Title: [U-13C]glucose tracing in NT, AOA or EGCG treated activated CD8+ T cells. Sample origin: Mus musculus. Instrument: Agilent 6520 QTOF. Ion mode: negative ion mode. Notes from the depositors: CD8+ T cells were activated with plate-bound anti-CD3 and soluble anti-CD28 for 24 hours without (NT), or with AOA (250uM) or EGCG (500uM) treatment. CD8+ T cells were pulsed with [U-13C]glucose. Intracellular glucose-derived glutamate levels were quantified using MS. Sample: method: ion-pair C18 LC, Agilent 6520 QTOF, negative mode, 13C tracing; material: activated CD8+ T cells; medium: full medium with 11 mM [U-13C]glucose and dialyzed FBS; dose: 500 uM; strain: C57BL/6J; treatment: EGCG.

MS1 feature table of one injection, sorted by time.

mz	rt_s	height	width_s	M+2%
86.987	357	3.0e3	1	-
460.736	357	2.7e3	1	-
222.867	357	2.6e3	1	-
160.915	357	2.3e3	1	-
162.913	357	2.2e3	1	-
282.825	357	1.7e3	1	-
466.730	357	1.5e3	1	-
356.845	357	4.6e3	1	-
482.792	357	4.3e3	1	-
414.804	357	4.0e3	1	-
472.763	357	3.7e3	1	-
686.755	357	4.5e3	1	-
422.836	357	4.4e3	1	-
424.834	357	4.1e3	1	-
550.779	357	4.0e3	1	-
754.745	357	3.7e3	1	-
616.770	357	3.5e3	1	-
548.783	357	3.1e3	1	-
684.756	357	2.9e3	1	-
172.941	357	1.9e3	2	-
626.799	358	4.6e3	1	-
694.786	358	4.4e3	1	-
762.775	358	3.7e3	1	-
764.773	358	3.5e3	1	-
832.760	358	3.1e3	1	-
830.765	358	2.5e3	1	-
898.749	358	2.2e3	1	-
968.733	358	1.8e3	1	-
900.750	358	1.7e3	1	-
698.779	358	1.7e3	1	-
966.735	358	1.7e3	1	-
840.790	358	4.3e3	2	-
908.778	358	3.6e3	2	-
842.790	358	3.5e3	2	-
910.777	358	2.6e3	2	-
1046.754	358	1.8e3	2	-
880.795	358	1.5e3	3	-
1044.753	358	1.5e3	3	-
743.827	358	1.4e3	2	-
948.783	358	1.2e3	3	-
976.766	358	2.8e3	2	69
777.821	358	1.7e3	1	-
812.811	358	1.6e3	2	-
811.815	358	1.6e3	2	-
846.805	358	1.6e3	2	-
1180.729	358	1.1e3	3	-
748.839	358	2.3e3	4	-
1112.738	358	1.5e3	1	-
914.794	358	1.3e3	3	-
981.780	358	1.3e3	2	-
845.813	358	1.2e3	3	-
913.789	358	1.2e3	2	-
1050.766	358	1.1e3	2	-
1118.758	358	1.1e3	3	-
1083.764	358	1.1e3	3	-
783.336	358	1.1e3	3	-
952.800	359	2.2e3	5	31
1020.789	359	1.7e3	5	32
1220.740	359	1.2e3	2	-
1122.769	359	3.2e3	6	-
817.827	359	2.0e3	4	-
1258.745	359	1.9e3	7	-
1088.775	359	1.6e3	5	42
454.930	359	1.6e3	1	-
1190.757	359	2.8e3	6	-
749.839	359	1.7e3	3	-
1016.771	359	1.1e3	2	-
1054.781	359	4.5e3	6	37
884.813	359	2.3e3	5	25
1326.733	359	1.4e3	6	-
1394.721	359	1.2e3	7	-
852.817	360	3.3e3	6	-
788.351	360	1.5e3	15	-
720.857	360	1.4e3	9	-
1156.764	360	1.3e3	6	-
1224.752	360	1.2e3	6	-
821.841	360	4.5e3	13	-
920.805	360	2.8e3	6	-
958.319	360	1.5e3	12	-
1327.733	360	1.3e3	5	-
754.354	360	1.2e3	8	-
456.008	360	1.4e3	2	-
659.968	361	1.9e3	2	-
591.980	361	1.8e3	2	-
388.019	361	1.5e3	2	-
184.058	361	1.4e3	2	-
1094.298	361	1.2e3	16	-
727.958	361	1.6e3	1	-
523.994	361	1.4e3	2	-
795.939	361	1.2e3	2	-
1127.785	361	2.8e3	12	-
822.342	361	1.6e3	12	-
787.847	361	4.2e3	13	-
822.839	361	2.6e3	10	-
719.859	361	2.3e3	11	-
992.311	361	1.3e3	11	-
923.823	362	4.3e3	12	-
957.816	362	4.2e3	12	-
753.853	362	4.0e3	12	-
1025.804	362	3.3e3	12	-
